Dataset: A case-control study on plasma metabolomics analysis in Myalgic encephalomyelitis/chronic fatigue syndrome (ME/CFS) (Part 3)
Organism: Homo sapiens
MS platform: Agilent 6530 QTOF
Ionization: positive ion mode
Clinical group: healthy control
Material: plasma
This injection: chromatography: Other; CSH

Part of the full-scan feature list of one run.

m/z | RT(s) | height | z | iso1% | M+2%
245.186 | 34 | 1.2e4 | - | - | -
228.195 | 36 | 5.2e4 | - | - | -
316.248 | 36 | 1.4e4 | - | - | -
300.146 | 36 | 1.2e4 | - | - | -
188.055 | 37 | 1.4e4 | 1 | 14 | -
343.294 | 41 | 9.9e3 | - | - | -
286.143 | 42 | 1.7e5 | 1 | 25 | 3
373.247 | 44 | 2.5e4 | 1 | 27 | 5
341.279 | 47 | 3.3e5 | 1 | 24 | 3
428.383 | 47 | 6.4e4 | 1 | 28 | 5
385.316 | 47 | 3.0e4 | 1 | 21 | -
442.398 | 47 | 2.3e4 | 1 | 40 | -
312.158 | 48 | 2.0e4 | 1 | 26 | -
269.200 | 48 | 1.2e4 | 1 | 20 | -
214.252 | 52 | 5.8e4 | 1 | 20 | -
331.218 | 54 | 2.4e4 | 1 | 26 | -
122.066 | 54 | 1.3e4 | - | - | -
448.326 | 61 | 5.5e4 | 1 | 27 | 7
267.185 | 63 | 6.3e5 | 1 | 29 | -
269.198 | 63 | 3.7e4 | - | - | -
422.373 | 66 | 2.6e4 | 1 | 25 | -
494.322 | 67 | 9.2e3 | 1 | 36 | -
286.273 | 69 | 3.5e5 | 1 | 19 | 2
268.262 | 69 | 5.9e4 | 1 | 21 | -
364.269 | 69 | 1.0e4 | 1 | 26 | -
520.338 | 69 | 2.5e4 | - | - | -
122.063 | 70 | 1.3e4 | - | - | -
544.339 | 73 | 4.0e4 | 1 | 38 | -
520.339 | 75 | 2.1e5 | 1 | 30 | 5
247.227 | 78 | 1.4e4 | 1 | 22 | -
122.065 | 79 | 1.2e4 | - | - | -
466.291 | 81 | 3.6e4 | 1 | 29 | -
496.339 | 82 | 8.2e4 | 1 | 27 | 6
424.341 | 85 | 1.0e4 | 1 | 29 | -
546.355 | 86 | 1.2e4 | 1 | 41 | -
496.338 | 90 | 1.2e6 | 1 | 25 | 5
518.321 | 90 | 1.7e4 | - | - | -
522.353 | 91 | 2.0e4 | 1 | 30 | -
585.227 | 91 | 1.2e4 | - | - | -
810.556 | 96 | 1.0e4 | 1 | 38 | 18
766.529 | 96 | 1.3e4 | 1 | 51 | 16
722.504 | 97 | 1.5e4 | 1 | 49 | 19
634.451 | 98 | 2.1e4 | 1 | 34 | 10
678.478 | 98 | 1.8e4 | 1 | 49 | -
522.354 | 99 | 1.2e5 | 1 | 30 | 7
546.398 | 99 | 2.3e4 | 1 | 33 | -
590.425 | 99 | 2.2e4 | 1 | 29 | 10
502.372 | 99 | 1.8e4 | 1 | 32 | 13
458.347 | 100 | 1.4e4 | 1 | 25 | -
510.354 | 102 | 2.3e4 | 1 | 29 | 9
400.341 | 102 | 9.6e3 | 1 | 32 | -
122.063 | 107 | 1.3e4 | - | - | -
174.127 | 108 | 3.4e4 | 1 | 16 | -
284.329 | 110 | 1.2e4 | 1 | 28 | -
510.354 | 111 | 3.3e5 | 1 | 28 | 5
426.356 | 112 | 1.4e4 | 1 | 28 | -
122.064 | 118 | 1.2e4 | - | - | -
524.370 | 125 | 1.5e4 | 1 | 34 | -
122.061 | 126 | 1.3e4 | - | - | -
350.304 | 127 | 9.4e3 | 1 | 37 | -
474.342 | 134 | 9.4e3 | 1 | 29 | -
524.370 | 136 | 1.8e5 | 1 | 32 | 6
410.260 | 142 | 1.4e4 | 1 | 28 | -
122.064 | 143 | 1.1e4 | - | - | -
350.303 | 148 | 1.0e4 | - | - | -
286.229 | 149 | 1.8e4 | 1 | 24 | -
369.382 | 152 | 6.5e4 | 1 | 28 | 5
414.321 | 165 | 9.5e3 | - | - | -
350.297 | 168 | 1.1e4 | - | - | -
298.274 | 169 | 1.1e4 | - | - | -
374.325 | 170 | 2.1e4 | 1 | 27 | -
357.299 | 170 | 1.7e4 | 1 | 32 | -
473.430 | 173 | 2.5e4 | 1 | 42 | -
430.365 | 173 | 2.1e4 | 1 | 32 | -
228.198 | 173 | 1.7e4 | - | - | -
487.445 | 173 | 9.6e3 | 1 | 37 | -
425.197 | 175 | 2.1e4 | - | - | -
345.299 | 176 | 3.2e4 | 1 | 23 | -
226.211 | 176 | 1.2e4 | - | - | -
327.287 | 176 | 1.2e4 | 1 | 32 | -
518.367 | 178 | 9.2e5 | 1 | 30 | 6
588.446 | 178 | 3.3e5 | 1 | 35 | 9
523.323 | 178 | 1.4e5 | 1 | 31 | 6
602.461 | 178 | 1.2e5 | 1 | 41 | 10
545.379 | 178 | 1.1e5 | 1 | 36 | 9
501.341 | 178 | 3.9e4 | 1 | 33 | 7
441.320 | 178 | 2.3e4 | - | - | -
574.430 | 178 | 2.3e4 | 1 | 34 | -
560.408 | 178 | 2.1e4 | 1 | 37 | 9
569.378 | 178 | 1.3e4 | 1 | 33 | -
159.063 | 178 | 1.3e4 | - | - | -
244.191 | 180 | 1.1e4 | - | - | -
473.430 | 180 | 3.1e4 | 1 | 38 | -
430.365 | 180 | 2.6e4 | 1 | 27 | -
228.198 | 180 | 2.4e4 | - | - | -
487.445 | 180 | 1.2e4 | 1 | 30 | -
446.418 | 181 | 1.8e4 | - | - | -
432.402 | 181 | 1.5e4 | - | - | -
345.299 | 182 | 3.3e5 | 1 | 24 | 3
367.280 | 182 | 2.9e5 | 1 | 24 | 3
